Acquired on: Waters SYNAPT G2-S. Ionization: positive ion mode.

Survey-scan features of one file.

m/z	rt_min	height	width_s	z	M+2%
327.228	12.32	2.4e2	20	-	-
714.753	12.32	2.3e2	20	-	-
632.113	12.38	1.6e3	16	-	-
633.110	12.38	1.5e3	16	-	-
355.069	12.38	6.0e2	12	-	-
149.108	12.38	5.3e2	221	-	-
283.224	12.38	4.2e2	40	-	-
231.251	12.38	3.3e2	48	-	-
166.951	12.38	2.3e2	25	-	-
201.111	12.43	6.6e2	76	-	-
139.124	12.43	5.8e2	40	-	-
533.221	12.43	3.0e2	33	-	-
766.759	12.43	2.8e2	64	-	-
172.114	12.43	2.5e2	28	-	-
258.279	12.51	7.1e2	87	-	-
157.084	12.51	4.0e2	163	-	-
530.852	12.51	3.9e2	35	-	-
259.094	12.51	3.1e2	48	-	-
299.147	12.51	2.8e2	69	-	-
153.066	12.51	2.5e2	61	-	-
787.574	12.57	4.8e2	20	-	-
179.118	12.57	4.5e2	196	-	-
634.981	12.57	3.7e2	20	-	-
327.251	12.57	3.6e2	31	-	-
733.535	12.57	2.8e2	31	-	-
110.072	12.65	9.5e2	201	-	-
164.119	12.65	7.4e2	56	-	-
103.076	12.65	4.5e2	213	-	-
250.178	12.65	3.8e2	92	-	-
175.099	12.65	3.7e2	48	-	-
174.090	12.65	2.5e2	84	-	-
380.900	12.65	2.4e2	41	-	-
705.130	12.71	2.3e3	20	1	58
761.570	12.71	7.5e2	43	1	-
231.120	12.71	6.9e2	92	-	-
153.103	12.71	4.4e2	36	-	-
343.172	12.71	4.1e2	127	-	-
192.138	12.71	3.8e2	45	-	-
214.112	12.71	3.7e2	61	-	-
165.102	12.71	3.0e2	132	-	-
240.002	12.71	2.8e2	28	-	-
719.535	12.71	2.5e2	28	-	-
150.103	12.78	7.7e2	230	-	-
245.138	12.78	5.7e2	45	-	-
229.068	12.78	5.3e2	245	-	-
187.094	12.78	4.8e2	64	-	-
745.591	12.78	4.0e2	20	-	-
430.389	12.78	3.6e2	72	-	-
190.135	12.78	3.4e2	96	-	-
161.109	12.78	2.9e2	71	-	-
454.831	12.78	2.8e2	36	-	-
376.217	12.78	2.7e2	56	-	-
282.278	12.78	2.0e2	33	-	-
243.120	12.84	1.1e3	237	-	-
191.130	12.84	3.9e2	107	-	-
347.131	12.84	3.8e2	45	-	-
277.106	12.84	3.3e2	36	-	-
786.389	12.84	3.2e2	36	-	-
127.087	12.84	2.7e2	64	-	-
621.272	12.84	2.6e2	36	-	-
377.207	12.84	2.5e2	59	-	-
179.064	12.90	1.5e3	99	-	-
215.090	12.90	8.5e2	68	-	-
175.132	12.90	5.1e2	250	-	-
245.134	12.90	4.1e2	16	-	-
135.092	12.90	3.9e2	216	-	-
156.081	12.90	3.5e2	117	-	-
262.181	12.90	3.3e2	61	-	-
400.217	12.90	3.0e2	100	-	-
663.451	12.98	1.1e3	13	-	-
136.113	12.98	9.7e2	172	-	-
333.095	12.98	6.6e2	84	-	-
178.134	12.98	4.0e2	163	-	-
467.205	13.04	2.0e3	25	1	-
483.178	13.04	1.3e3	20	-	-
301.162	13.04	8.3e2	43	-	-
382.316	13.04	6.0e2	100	-	-
147.092	13.04	4.6e2	48	-	-
333.150	13.04	4.4e2	81	-	-
350.254	13.04	4.2e2	53	-	-
206.192	13.04	2.9e2	28	-	-
399.178	13.11	7.2e2	25	-	-
107.967	13.11	6.2e2	48	-	-
280.097	13.11	4.8e2	228	-	-
274.170	13.11	4.8e2	35	-	-
415.150	13.11	4.7e2	21	-	-
386.842	13.11	3.7e2	61	-	-
171.063	13.11	3.7e2	101	-	-
307.188	13.11	2.8e2	28	-	-
231.098	13.11	2.7e2	32	-	-
124.076	13.11	2.5e2	48	-	-
216.923	13.17	1.6e3	33	-	-
248.871	13.17	1.3e3	64	-	-
184.889	13.17	1.1e3	24	-	-
384.843	13.17	1.1e3	13	-	-
112.896	13.17	1.1e3	64	-	-
640.823	13.17	8.8e2	17	-	-
139.915	13.17	8.1e2	36	-	-
658.793	13.17	7.3e2	20	-	-
452.833	13.17	7.1e2	20	-	-
243.941	13.17	6.3e2	32	-	-
178.123	13.17	5.8e2	32	-	-
421.149	13.17	5.6e2	49	-	-
685.192	13.17	4.4e2	28	-	-
583.877	13.17	4.3e2	41	-	-
154.098	13.17	3.5e2	109	-	-
283.226	13.17	2.9e2	24	-	-
144.983	13.25	2.3e3	157	-	-
530.847	13.25	2.0e3	15	-	-
368.871	13.25	1.7e3	17	-	-
294.938	13.25	1.7e3	15	-	-
387.136	13.25	1.6e3	24	-	-
148.087	13.25	1.4e3	53	-	-
682.797	13.25	1.4e3	12	-	-
146.981	13.25	1.4e3	61	-	-
724.783	13.25	1.2e3	20	-	-
735.821	13.25	1.2e3	12	-	-
123.941	13.25	1.0e3	36	-	-
504.845	13.25	9.9e2	17	-	-
166.098	13.25	9.5e2	45	-	-
234.894	13.25	8.4e2	25	-	-
259.915	13.25	8.1e2	48	-	-
642.818	13.25	8.0e2	17	-	-
614.807	13.25	7.8e2	25	-	-
438.856	13.25	7.7e2	17	-	-
740.756	13.25	7.6e2	28	-	-
290.074	13.25	7.5e2	28	-	-
370.869	13.25	7.3e2	20	-	-
395.889	13.25	7.1e2	17	-	-
396.874	13.25	7.1e2	17	-	-
354.285	13.25	6.8e2	184	-	-
250.867	13.25	6.6e2	37	-	-
327.903	13.25	5.6e2	25	-	-
264.844	13.25	5.3e2	92	-	-
107.061	13.25	4.8e2	253	-	-
124.923	13.25	4.6e2	25	-	-
803.652	13.25	4.5e2	17	-	-
190.108	13.25	4.2e2	60	-	-
741.769	13.25	3.9e2	32	-	-
164.082	13.25	3.9e2	43	-	-
385.292	13.25	3.4e2	84	-	-
395.241	13.25	3.3e2	28	-	-
105.954	13.31	2.0e3	129	-	-
158.097	13.31	1.7e3	173	-	-
121.040	13.31	7.9e2	20	-	-
249.048	13.31	4.1e2	132	-	-
320.863	13.31	3.4e2	20	-	-
189.114	13.37	1.3e3	20	-	-
182.962	13.45	2.6e3	13	-	-
122.964	13.45	2.2e3	16	-	-
141.936	13.45	1.0e3	16	-	-
138.966	13.45	5.7e2	16	-	-
215.903	13.45	4.0e2	16	-	-
156.890	13.51	2.7e3	16	-	-
213.889	13.51	2.0e3	12	-	-
109.970	13.51	2.0e3	16	-	-
241.884	13.51	1.9e3	12	-	-
197.917	13.51	1.8e3	16	-	-
130.959	13.51	1.7e3	16	-	-
133.064	13.51	1.2e3	20	-	-
112.967	13.51	1.1e3	28	-	-
121.958	13.51	5.9e2	24	-	-
129.935	13.51	4.3e2	31	-	-
244.917	13.51	3.1e2	20	-	-
115.980	13.59	5.4e2	28	-	-
170.930	13.59	3.0e2	23	-	-
154.991	13.59	2.8e2	28	-	-
230.890	13.64	1.6e3	28	-	-
192.925	13.64	1.2e3	24	-	-
149.954	13.64	8.0e2	31	-	-
193.932	13.64	7.1e2	55	-	-
160.964	13.64	6.0e2	36	-	-
139.963	13.64	5.9e2	36	-	-
107.961	13.64	3.9e2	20	-	-
110.965	13.64	2.1e2	31	-	-
116.975	13.72	1.0e3	39	-	-
258.886	13.72	8.5e2	36	-	-
145.930	13.72	4.2e2	47	-	-
112.979	13.72	3.8e2	56	-	-
408.788	13.72	2.2e2	20	-	-
111.969	13.78	1.5e3	39	-	-
114.964	13.78	8.9e2	28	-	-
276.886	13.78	7.2e2	36	-	-
149.957	13.78	6.3e2	20	-	-
172.862	13.78	6.0e2	52	-	-
246.861	13.78	5.7e2	64	-	-
217.860	13.78	5.6e2	44	-	-
226.395	13.78	4.9e2	20	-	-
127.980	13.78	4.7e2	72	-	-
196.411	13.78	4.4e2	31	-	-
177.967	13.78	3.9e2	52	-	-
155.963	13.78	3.6e2	28	-	-
272.883	13.78	3.0e2	24	-	-
277.871	13.78	2.6e2	32	-	-
205.915	13.78	2.6e2	35	-	-
331.843	13.78	2.3e2	32	-	-
116.928	13.78	1.9e2	39	-	-
114.972	13.84	2.6e3	67	-	-
275.889	13.84	1.5e3	55	-	-
135.993	13.84	1.1e3	52	-	-
136.464	13.84	4.9e2	20	-	-
210.942	13.84	4.9e2	47	-	-
234.942	13.84	4.2e2	55	-	-
293.855	13.84	4.2e2	36	-	-
146.952	13.84	3.4e2	20	-	-
210.410	13.84	3.2e2	31	-	-
211.927	13.84	3.1e2	23	-	-
169.916	13.84	2.8e2	24	-	-
176.935	13.84	2.8e2	28	-	-
255.945	13.84	2.7e2	23	-	-
399.797	13.84	2.4e2	55	-	-
379.788	13.84	2.1e2	31	-	-
262.858	13.91	1.8e3	52	1	-
138.989	13.91	1.7e3	32	-	-
131.951	13.91	1.5e3	47	-	-
247.892	13.91	1.2e3	31	1	-
303.883	13.91	1.1e3	28	-	-
219.898	13.91	1.0e3	47	1	-
367.827	13.91	7.9e2	44	-	-
453.787	13.91	6.5e2	20	-	-
138.961	13.91	5.7e2	39	-	-
219.933	13.91	5.4e2	36	-	-
185.927	13.91	4.6e2	39	-	-
128.971	13.91	4.2e2	47	-	-
228.884	13.91	4.1e2	47	-	-
173.870	13.91	3.8e2	47	-	-
368.830	13.91	3.8e2	16	-	-
242.892	13.91	3.7e2	24	-	-
171.420	13.91	3.5e2	31	-	-
297.834	13.91	2.8e2	31	-	-
447.808	13.91	2.7e2	31	-	-
235.872	13.91	2.7e2	31	-	-
411.757	13.97	1.3e3	47	-	-
218.867	13.97	9.5e2	35	-	-
173.930	13.97	5.9e2	44	-	-
246.896	13.97	5.7e2	35	-	-
343.809	13.97	5.3e2	44	-	-
288.919	13.97	4.7e2	28	-	-
168.918	13.97	4.5e2	23	-	-
187.407	13.97	3.7e2	24	-	-
231.960	13.97	3.5e2	36	-	-
169.956	13.97	3.3e2	36	-	-
409.759	13.97	2.5e2	23	-	-
156.969	13.97	2.2e2	44	-	-
464.742	13.97	2.1e2	28	-	-
385.838	14.05	6.7e2	64	1	-
240.392	14.05	5.5e2	28	-	-
263.871	14.05	5.2e2	32	-	-
445.803	14.05	3.7e2	59	-	-
274.889	14.05	2.9e2	44	-	-
174.878	14.05	2.1e2	20	-	-
284.926	14.05	1.5e2	24	-	-
289.915	14.11	4.7e2	55	-	-
156.961	14.11	2.9e2	28	-	-
183.956	14.11	2.8e2	24	-	-
343.814	14.11	2.6e2	39	-	-
305.864	14.11	2.4e2	31	-	-
220.924	14.11	2.2e2	40	-	-
212.395	14.11	2.1e2	36	-	-
304.799	14.11	1.9e2	36	-	-
408.855	14.18	4.8e2	47	-	-
193.946	14.18	2.9e2	43	-	-
234.884	14.18	1.6e2	28	-	-
197.908	14.24	6.9e2	55	-	-
322.889	14.24	4.6e2	55	-	-
226.393	14.24	4.4e2	32	-	-
402.806	14.24	3.8e2	36	-	-
157.963	14.24	2.9e2	44	-	-
231.911	14.24	2.4e2	36	-	-
202.895	14.24	2.1e2	23	-	-
136.923	14.24	1.6e2	15	-	-
131.970	14.30	2.3e2	52	-	-
461.737	14.30	2.2e2	28	-	-
271.907	14.30	1.7e2	23	-	-
131.962	14.38	5.6e2	32	-	-
369.832	14.38	3.3e2	51	-	-
310.941	14.38	3.1e2	32	-	-
347.852	14.38	2.3e2	43	-	-
270.890	14.43	4.9e2	59	-	-
247.881	14.43	3.0e2	55	-	-
453.781	14.43	2.0e2	23	-	-
312.844	14.43	1.8e2	39	-	-
229.894	14.43	1.7e2	36	-	-
238.933	14.51	4.1e2	59	-	-
285.885	14.51	2.5e2	24	-	-
156.964	14.51	1.7e2	24	-	-
390.816	14.57	1.9e2	31	-	-
246.863	14.57	1.4e2	23	-	-
212.936	14.65	1.2e2	23	-	-
